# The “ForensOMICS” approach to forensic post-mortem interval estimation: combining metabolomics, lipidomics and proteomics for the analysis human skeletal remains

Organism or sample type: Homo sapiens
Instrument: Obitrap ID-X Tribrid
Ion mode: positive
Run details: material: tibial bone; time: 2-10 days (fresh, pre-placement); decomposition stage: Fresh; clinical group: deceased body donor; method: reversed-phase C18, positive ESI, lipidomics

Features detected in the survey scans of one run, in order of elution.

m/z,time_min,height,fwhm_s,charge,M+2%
531.3870,4.77,1.4e6,4,-,-
473.3454,4.77,1.1e6,2,-,-
517.3716,4.77,1.1e6,5,-,-
924.1409,4.77,9.8e5,7,-,-
619.4391,4.77,9.8e5,10,-,-
741.5523,4.77,8.8e5,4,-,-
707.5436,4.77,8.6e5,6,1,-
663.4645,4.77,7.4e5,9,-,-
393.2104,4.77,7.1e5,6,-,-
617.4747,4.77,6.9e5,6,-,-
766.5827,4.77,6.9e5,9,-,-
856.6490,4.77,6.4e5,9,1,-
820.5972,4.77,6.4e5,7,-,-
824.5773,4.77,5.8e5,6,-,-
769.6008,4.77,5.7e5,6,-,-
728.6020,4.78,1.7e6,9,1,-
826.6390,4.78,8.9e5,10,1,-
811.6116,4.78,8.8e5,10,-,-
615.4921,4.78,8.6e5,6,-,-
434.3351,4.78,7.7e5,12,-,-
579.4615,4.78,6.4e5,6,-,-
768.5978,4.80,1.3e6,10,-,-
841.5789,4.80,1.3e6,5,1,-
831.5943,4.80,1.2e6,5,-,-
850.6403,4.80,9.2e5,8,1,-
852.6541,4.80,7.5e5,14,-,-
805.5773,4.80,5.8e5,6,-,-
733.5583,4.81,2.9e6,5,1,-
627.4597,4.81,2.6e6,2,1,-
799.5621,4.81,2.4e6,7,1,-
810.6082,4.81,2.3e6,9,-,-
433.3317,4.81,2.3e6,12,-,-
873.6182,4.81,2.2e6,2,1,34
605.4767,4.81,2.0e6,9,1,-
631.4913,4.81,1.9e6,9,1,-
487.3610,4.81,1.9e6,2,-,-
443.3349,4.81,1.9e6,2,-,-
655.4909,4.81,1.8e6,6,1,-
836.6241,4.81,1.8e6,9,1,-
992.7430,4.81,1.8e6,7,1,83
653.4753,4.81,1.7e6,2,1,-
1168.8486,4.81,1.7e6,2,1,-
1036.7704,4.81,1.6e6,7,1,-
815.5641,4.81,1.6e6,5,1,-
1080.7971,4.81,1.5e6,7,-,-
383.3317,4.81,1.5e6,5,1,-
773.5531,4.81,1.5e6,5,1,-
901.6279,4.81,1.4e6,8,2,-
964.7117,4.81,1.4e6,5,1,36
1008.7375,4.81,1.3e6,8,1,53
915.6898,4.81,1.2e6,2,1,-
959.7159,4.81,1.2e6,2,-,-
575.4087,4.81,1.2e6,3,1,-
425.3611,4.81,1.2e6,2,-,-
997.6953,4.81,1.2e6,2,1,-
949.7201,4.81,1.2e6,7,1,-
1052.7651,4.81,1.1e6,7,1,-
858.6045,4.81,1.1e6,9,-,-
1129.7793,4.81,1.1e6,5,-,-
1140.8182,4.81,1.1e6,2,1,-
399.3088,4.81,1.1e6,2,-,-
1125.8263,4.81,1.1e6,7,-,-
824.6239,4.81,1.1e6,9,1,-
1096.7921,4.81,1.0e6,7,1,-
968.7367,4.81,1.0e6,6,-,-
999.7092,4.81,1.0e6,2,1,-
898.6961,4.81,1.0e6,10,1,-
672.4896,4.81,1.0e6,7,-,-
675.5159,4.81,9.8e5,9,1,-
829.5788,4.81,9.6e5,5,1,-
647.4855,4.81,9.6e5,9,-,-
955.6821,4.81,9.5e5,5,-,-
593.4180,4.81,9.5e5,5,1,-
953.6693,4.81,9.4e5,6,-,-
1185.8475,4.81,8.9e5,4,-,-
855.5940,4.81,8.9e5,5,-,-
792.5996,4.81,8.8e5,7,-,-
973.6947,4.81,8.7e5,6,-,-
866.0973,4.81,8.7e5,6,-,-
872.6806,4.81,8.7e5,9,1,-
561.3972,4.81,8.5e5,7,-,-
707.4917,4.81,8.0e5,8,-,-
1013.6908,4.81,8.0e5,3,-,-
429.3192,4.81,7.8e5,5,-,-
649.5013,4.81,7.8e5,6,-,-
926.7274,4.81,7.5e5,11,-,-
1184.8435,4.81,7.4e5,3,-,-
878.6383,4.81,7.2e5,2,-,-
985.7311,4.81,7.1e5,7,-,-
903.6538,4.81,7.0e5,5,-,-
797.0168,4.81,6.8e5,3,-,-
804.6048,4.81,6.7e5,6,-,-
1085.7530,4.81,6.7e5,3,-,-
771.5389,4.81,6.6e5,9,-,-
881.6129,4.81,6.5e5,6,-,-
621.4703,4.81,6.4e5,4,-,-
1057.7206,4.81,6.3e5,7,-,-
931.6852,4.81,6.3e5,5,-,-
954.7581,4.81,6.2e5,11,1,-
970.7508,4.81,6.2e5,9,-,-
756.5970,4.81,6.0e5,5,-,-
784.6288,4.81,6.0e5,11,-,-
782.6135,4.81,5.9e5,12,-,-
987.7474,4.81,5.9e5,5,-,-
620.4400,4.81,5.8e5,7,-,-
547.4722,4.81,5.8e5,5,-,-
532.3885,4.81,5.7e5,8,-,-
849.6421,4.81,5.7e5,4,-,-
642.5300,4.83,7.8e5,8,-,-
591.4978,4.86,5.9e5,7,-,-
864.6550,4.88,9.4e5,7,1,-
900.7097,4.88,6.2e5,9,1,-
842.6677,4.88,5.7e5,12,-,-
866.6702,4.89,2.0e6,6,1,26
650.5355,4.90,2.0e6,8,1,-
654.5668,4.90,1.8e6,6,1,-
957.6993,4.90,6.7e5,6,-,-
820.6299,4.90,6.0e5,6,1,-
854.6694,4.90,5.8e5,4,1,-
508.4364,4.93,1.6e6,5,1,37
1080.7973,4.94,1.7e6,2,-,-
1096.7920,4.94,1.0e6,2,1,-
1125.8265,4.94,1.0e6,2,-,-
1140.8182,4.94,8.5e5,2,-,-
965.7144,4.94,7.6e5,2,-,-
1184.8445,4.94,7.0e5,2,-,-
910.1242,4.94,5.8e5,5,-,-
776.5774,5.07,1.9e6,5,1,14
1052.7656,5.07,1.1e6,3,1,-
1096.7924,5.07,1.0e6,3,1,-
422.3848,5.07,9.8e5,3,1,-
628.4632,5.07,8.2e5,4,-,-
753.4715,5.07,8.1e5,5,2,-
510.4367,5.07,7.5e5,5,-,-
709.4456,5.07,7.5e5,5,2,-
744.5835,5.07,7.3e5,3,1,-
506.3929,5.07,7.0e5,3,-,-
775.9863,5.07,6.6e5,4,-,-
761.5478,5.07,6.6e5,6,-,-
824.6596,5.07,6.4e5,4,1,-
513.4194,5.07,6.1e5,5,-,-
735.0229,5.07,5.8e5,12,-,-
836.0873,5.08,3.1e6,3,-,-
857.6002,5.08,2.8e6,5,-,-
879.6119,5.08,2.1e6,3,2,-
800.0587,5.08,1.9e6,5,2,-
1168.8494,5.08,1.6e6,3,1,-
676.5508,5.08,1.4e6,5,-,-
901.6254,5.08,1.3e6,5,1,-
964.7125,5.08,1.2e6,3,-,-
1037.7742,5.08,1.1e6,3,-,-
793.0643,5.08,9.6e5,3,-,-
865.5957,5.08,8.4e5,6,2,-
923.6379,5.08,8.4e5,5,-,-
731.4579,5.08,8.3e5,3,-,-
815.0774,5.08,8.1e5,3,-,-
540.4474,5.08,8.0e5,5,1,-
822.5729,5.08,7.5e5,3,-,-
877.6627,5.08,7.4e5,5,-,-
703.5393,5.08,7.3e5,3,-,-
887.6091,5.08,7.2e5,5,-,-
378.3587,5.08,7.1e5,5,-,-
466.4107,5.08,6.1e5,5,-,-
810.6450,5.08,5.8e5,5,-,-
909.6231,5.08,5.7e5,4,2,-
716.5520,5.13,6.1e5,3,-,-
643.5335,5.13,5.9e5,3,-,-
820.5962,5.13,5.9e5,3,-,-
780.6333,5.13,5.7e5,10,-,-
1036.7707,5.22,3.0e6,2,1,-
626.5351,5.22,2.9e6,14,1,-
1168.8488,5.22,2.7e6,2,1,29
1124.8228,5.22,2.7e6,2,1,-
992.7436,5.22,2.6e6,3,1,40
948.7173,5.22,2.4e6,3,1,36
1080.7967,5.22,2.3e6,3,1,-
860.6653,5.22,2.3e6,3,1,-
904.6914,5.22,2.3e6,3,1,33
800.0585,5.22,2.2e6,4,-,-
702.5360,5.22,2.1e6,4,1,-
920.6865,5.22,1.8e6,2,1,-
1008.7384,5.22,1.8e6,2,1,25
816.6399,5.22,1.6e6,3,1,-
980.7736,5.22,1.6e6,3,1,-
1140.8174,5.22,1.5e6,2,1,-
822.6441,5.22,1.4e6,4,1,-
1052.7653,5.22,1.4e6,3,1,-
1096.7922,5.22,1.4e6,2,1,-
964.7124,5.22,1.4e6,3,1,-
790.5879,5.22,1.4e6,3,1,26
688.5201,5.22,1.3e6,7,-,-
901.6247,5.22,1.2e6,3,2,-
1184.8438,5.22,1.2e6,2,1,-
978.7585,5.22,1.2e6,7,1,-
796.6283,5.22,1.2e6,7,-,-
836.5889,5.22,1.2e6,3,-,-
772.6145,5.22,1.2e6,3,-,-
824.6592,5.22,1.1e6,4,1,-
744.5831,5.22,1.1e6,2,-,-
840.6537,5.22,1.0e6,4,-,-
